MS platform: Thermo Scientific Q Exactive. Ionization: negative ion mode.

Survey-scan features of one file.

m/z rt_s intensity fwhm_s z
298.044 572 7.8e4 11 -
361.039 572 6.5e4 11 -
322.088 572 5.3e4 17 -
105.979 572 4.4e4 28 -
181.073 575 3.5e5 11 -
92.928 575 2.8e5 9 -
115.076 575 2.7e5 121 -
123.989 575 5.4e4 11 -
223.020 575 5.1e4 18 -
143.021 576 6.0e4 114 -
162.056 577 9.3e4 35 -
94.972 577 4.8e4 24 -
233.064 579 1.7e5 43 -
265.074 579 1.1e5 34 -
242.078 580 3.2e5 10 -
317.148 580 2.8e5 13 -
260.083 580 1.6e5 39 -
295.166 580 1.5e5 10 -
235.061 580 7.3e4 11 -
302.099 580 6.7e4 7 -
194.045 582 1.7e5 17 -
185.118 582 7.0e4 20 -
213.186 582 6.3e4 119 -
122.024 582 5.1e4 13 -
113.061 583 1.9e5 17 -
250.111 583 1.5e5 17 -
343.172 583 1.4e5 18 -
214.833 583 1.4e5 17 -
252.082 583 1.2e5 27 -
388.184 583 1.1e5 10 -
280.948 583 7.8e4 10 -
189.953 583 7.4e4 8 -
281.248 583 6.7e4 21 -
101.061 584 4.6e5 56 -
219.100 584 4.2e5 11 -
268.122 584 3.9e5 17 -
409.147 584 2.8e5 11 1
257.080 584 2.4e5 7 -
321.080 584 2.3e5 10 -
173.004 584 1.9e5 24 -
167.836 584 1.8e5 14 -
371.179 584 1.7e5 7 -
430.223 584 1.6e5 11 -
236.105 584 1.5e5 25 -
448.196 584 1.4e5 8 -
228.064 584 1.3e5 24 -
120.016 584 1.2e5 67 -
214.069 584 1.1e5 22 -
459.195 584 9.5e4 7 -
121.014 584 9.5e4 18 -
353.078 584 9.0e4 7 -
149.944 584 8.8e4 10 -
436.240 584 7.8e4 11 -
158.126 584 7.7e4 157 -
246.028 584 7.7e4 4 -
323.076 584 7.5e4 8 -
114.936 586 4.5e5 8 -
306.049 586 4.0e5 18 -
377.122 586 3.1e5 12 1
283.264 586 3.0e5 139 1
244.099 586 1.9e5 11 -
308.044 586 1.5e5 15 -
323.156 586 1.3e5 10 -
299.138 586 1.2e5 17 -
242.151 586 1.1e5 12 -
85.029 586 1.1e5 128 -
136.862 586 1.1e5 11 -
285.156 586 8.4e4 6 -
228.038 586 7.3e4 12 -
304.052 586 7.0e4 7 -
294.179 587 4.4e5 24 -
170.079 587 3.2e5 20 -
359.150 587 2.0e5 18 1
169.833 587 1.9e5 15 -
225.795 587 1.1e5 15 -
166.064 587 9.5e4 14 -
171.831 587 8.7e4 8 -
512.285 587 7.9e4 14 -
227.074 587 7.0e4 14 -
274.096 587 7.0e4 11 -
222.021 587 6.6e4 10 -
414.245 587 6.5e4 10 -
228.010 587 6.5e4 10 -
223.798 589 1.4e5 14 -
221.800 589 1.4e5 18 -
317.139 589 1.2e5 17 -
98.967 589 1.0e5 31 -
95.980 589 9.7e4 49 -
74.023 589 8.6e4 35 -
175.001 589 7.7e4 17 -
130.957 589 7.1e4 11 -
183.069 589 5.9e4 35 -
365.166 590 1.0e5 18 -
158.082 590 7.9e4 12 -
163.040 590 6.8e4 29 -
122.024 590 6.0e4 6 -
189.953 591 7.5e4 13 -
213.186 591 7.0e4 27 -
131.071 591 5.7e4 152 -
171.066 591 4.8e4 15 -
